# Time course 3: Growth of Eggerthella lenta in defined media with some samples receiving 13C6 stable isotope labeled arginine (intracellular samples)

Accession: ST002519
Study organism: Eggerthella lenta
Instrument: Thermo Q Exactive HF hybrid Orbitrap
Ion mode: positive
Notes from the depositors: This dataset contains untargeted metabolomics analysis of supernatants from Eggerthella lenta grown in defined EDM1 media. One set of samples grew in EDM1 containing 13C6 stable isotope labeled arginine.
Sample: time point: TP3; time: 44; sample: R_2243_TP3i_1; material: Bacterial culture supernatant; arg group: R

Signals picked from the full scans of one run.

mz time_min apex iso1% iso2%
331.9168 1.99 4.9e4 - -
246.2429 1.99 4.6e4 - -
170.1543 1.99 4.3e4 - -
198.1769 2.00 2.7e5 - -
182.9764 2.00 2.5e5 - -
196.1615 2.00 2.4e5 - -
476.3073 2.00 2.0e5 - -
208.1543 2.00 8.4e4 - -
154.1341 2.00 6.7e4 - -
84.0446 2.00 5.6e4 - -
108.5176 2.00 5.4e4 - -
177.9801 2.00 4.5e4 - -
183.1497 2.01 2.4e5 - -
227.1755 2.01 2.1e5 - -
141.9536 2.01 2.0e5 - -
214.0594 2.01 9.2e4 - -
214.0473 2.01 5.6e4 - -
169.0762 2.01 5.3e4 - -
306.9020 2.01 4.3e4 - -
330.3009 2.02 9.0e4 - -
217.0980 2.02 6.5e4 - -
241.2282 2.02 4.4e4 - -
198.1768 2.03 2.4e5 - -
182.9760 2.03 2.3e5 - -
520.3338 2.03 1.4e5 - -
99.0136 2.03 7.5e4 - -
183.0308 2.03 7.2e4 - -
242.0114 2.03 6.9e4 - -
98.0137 2.03 6.6e4 - -
228.0083 2.03 5.7e4 - -
127.1231 2.03 5.6e4 - -
330.3201 2.03 5.3e4 - -
196.1593 2.04 2.3e5 - -
404.8166 2.04 1.1e5 - -
219.0484 2.04 4.5e4 - -
130.9666 2.05 3.2e5 - -
214.1459 2.05 2.9e5 - -
197.9801 2.05 2.9e5 - -
276.8972 2.05 2.0e5 - -
304.8919 2.05 9.9e4 - -
198.1961 2.05 8.6e4 - -
363.7902 2.05 8.2e4 - -
201.9761 2.06 4.5e5 - -
176.9596 2.06 3.2e5 - -
134.1177 2.06 2.6e5 - -
197.1681 2.06 1.0e5 - -
213.2083 2.06 9.1e4 - -
214.9771 2.06 8.7e4 - -
298.9163 2.06 7.0e4 - -
117.1105 2.06 5.0e4 - -
109.1013 2.06 4.5e4 - -
130.1592 2.07 6.4e5 - -
99.0139 2.07 8.1e4 - -
156.9536 2.07 7.5e4 - -
156.1498 2.07 5.6e4 - -
214.1550 2.07 4.6e4 - -
164.1072 2.07 4.5e4 - -
203.9710 2.09 1.9e5 - -
258.8860 2.09 1.9e5 - -
241.0026 2.09 1.7e5 - -
198.9790 2.09 1.3e5 - -
297.9176 2.09 1.2e5 - -
275.8765 2.09 1.2e5 - -
160.0429 2.09 6.2e4 - -
73.0649 2.09 5.3e4 - -
305.2884 2.10 4.0e5 - -
316.9030 2.10 2.3e5 - -
153.9826 2.10 8.1e4 - -
160.9494 2.10 6.7e4 - -
196.1543 2.11 9.8e4 - -
564.3593 2.11 8.3e4 - -
184.5399 2.11 5.8e4 - -
302.2693 2.12 3.1e5 - -
214.0705 2.12 2.7e5 - -
233.1221 2.12 6.1e4 - -
285.2903 2.12 5.7e4 - -
74.0852 2.14 6.8e4 - -
99.9691 2.15 7.3e4 - -
159.1494 2.15 5.8e4 - -
237.2325 2.15 4.9e4 - -
206.0669 2.15 4.6e4 - -
86.0602 2.16 2.0e5 - -
134.0813 2.16 1.3e5 - -
148.0973 2.16 7.7e4 - -
106.0864 2.16 6.8e4 - -
87.0042 2.16 6.2e4 - -
286.2742 2.16 5.5e4 - -
182.9777 2.17 1.9e5 - -
85.0761 2.17 1.8e5 - -
74.0602 2.17 1.6e5 - -
214.0606 2.17 1.4e5 - -
196.1836 2.17 9.1e4 - -
184.1336 2.17 6.2e4 - -
153.1024 2.17 5.7e4 - -
196.1179 2.17 5.5e4 - -
84.0446 2.17 5.1e4 - -
432.8231 2.17 4.4e4 - -
214.2044 2.17 4.4e4 - -
274.2743 2.18 2.8e5 - -
113.0711 2.18 1.8e5 - -
